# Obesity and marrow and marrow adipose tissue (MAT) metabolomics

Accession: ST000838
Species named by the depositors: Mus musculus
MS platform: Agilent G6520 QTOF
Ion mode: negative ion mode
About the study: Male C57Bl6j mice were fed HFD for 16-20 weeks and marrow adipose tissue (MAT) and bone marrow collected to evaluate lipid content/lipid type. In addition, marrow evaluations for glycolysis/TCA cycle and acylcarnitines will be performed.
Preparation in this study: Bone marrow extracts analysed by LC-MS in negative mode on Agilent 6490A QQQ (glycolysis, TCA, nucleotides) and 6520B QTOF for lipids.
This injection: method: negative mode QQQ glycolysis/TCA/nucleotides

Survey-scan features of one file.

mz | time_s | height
180.996 | 184 | 8.3e2
331.101 | 185 | 8.3e2
339.204 | 186 | 1.5e3
209.068 | 186 | 9.4e2
587.359 | 186 | 8.1e2
318.066 | 186 | 7.5e2
250.042 | 188 | 1.2e3
280.986 | 188 | 1.1e3
487.286 | 190 | 1.1e3
176.896 | 191 | 8.3e2
287.917 | 192 | 1.0e3
193.058 | 193 | 1.3e3
310.991 | 194 | 8.0e2
241.220 | 195 | 1.2e3
119.023 | 196 | 9.6e2
257.931 | 199 | 1.1e3
259.924 | 199 | 8.1e2
263.058 | 201 | 1.6e3
356.998 | 202 | 1.3e3
347.092 | 202 | 1.1e3
180.993 | 203 | 1.6e3
193.060 | 203 | 1.4e3
322.170 | 204 | 1.1e3
470.259 | 204 | 7.7e2
274.885 | 204 | 7.6e2
230.989 | 205 | 1.1e3
262.065 | 206 | 7.8e2
316.067 | 207 | 1.4e3
275.058 | 207 | 7.8e2
193.058 | 208 | 1.4e3
331.097 | 208 | 8.5e2
347.089 | 209 | 1.4e3
212.980 | 209 | 8.9e2
329.098 | 211 | 1.7e3
311.298 | 212 | 1.6e3
209.070 | 212 | 1.2e3
587.350 | 212 | 9.7e2
211.934 | 212 | 9.4e2
364.890 | 213 | 9.0e2
194.987 | 213 | 7.6e2
301.219 | 215 | 8.4e2
280.985 | 215 | 7.6e2
130.994 | 217 | 1.6e3
251.097 | 217 | 1.5e3
347.091 | 217 | 9.8e2
335.907 | 217 | 7.7e2
297.281 | 218 | 9.1e2
303.233 | 218 | 8.2e2
257.928 | 221 | 1.1e3
501.259 | 221 | 7.6e2
275.107 | 221 | 7.5e2
259.927 | 222 | 7.7e2
327.021 | 225 | 1.3e3
503.261 | 226 | 7.5e2
225.085 | 227 | 7.5e2
331.927 | 227 | 7.5e2
282.254 | 230 | 1.3e3
591.308 | 230 | 1.0e3
297.252 | 232 | 1.2e3
263.058 | 233 | 1.6e3
196.906 | 233 | 1.1e3
707.359 | 233 | 8.4e2
337.901 | 233 | 7.5e2
193.065 | 234 | 1.4e3
211.932 | 234 | 8.5e2
157.125 | 235 | 9.8e2
649.327 | 235 | 8.3e2
276.053 | 236 | 1.4e3
317.097 | 236 | 8.5e2
331.097 | 237 | 8.1e2
288.071 | 238 | 1.2e3
195.037 | 238 | 8.7e2
310.995 | 238 | 8.0e2
587.343 | 239 | 1.2e3
297.155 | 239 | 7.9e2
293.179 | 239 | 7.6e2
356.997 | 240 | 1.2e3
195.034 | 240 | 8.1e2
299.205 | 241 | 1.2e3
274.885 | 241 | 1.0e3
591.304 | 242 | 1.0e3
663.341 | 242 | 7.5e2
365.035 | 243 | 9.2e2
487.275 | 244 | 1.2e3
533.271 | 244 | 1.1e3
331.106 | 244 | 1.0e3
313.912 | 244 | 9.3e2
487.281 | 245 | 1.3e3
665.342 | 245 | 1.0e3
297.036 | 246 | 8.3e2
529.281 | 246 | 7.5e2
297.248 | 247 | 1.3e3
332.921 | 247 | 1.0e3
251.036 | 247 | 7.7e2
263.060 | 248 | 1.3e3
388.138 | 248 | 1.0e3
341.038 | 248 | 7.7e2
607.308 | 249 | 1.0e3
633.316 | 249 | 8.1e2
153.025 | 249 | 7.8e2
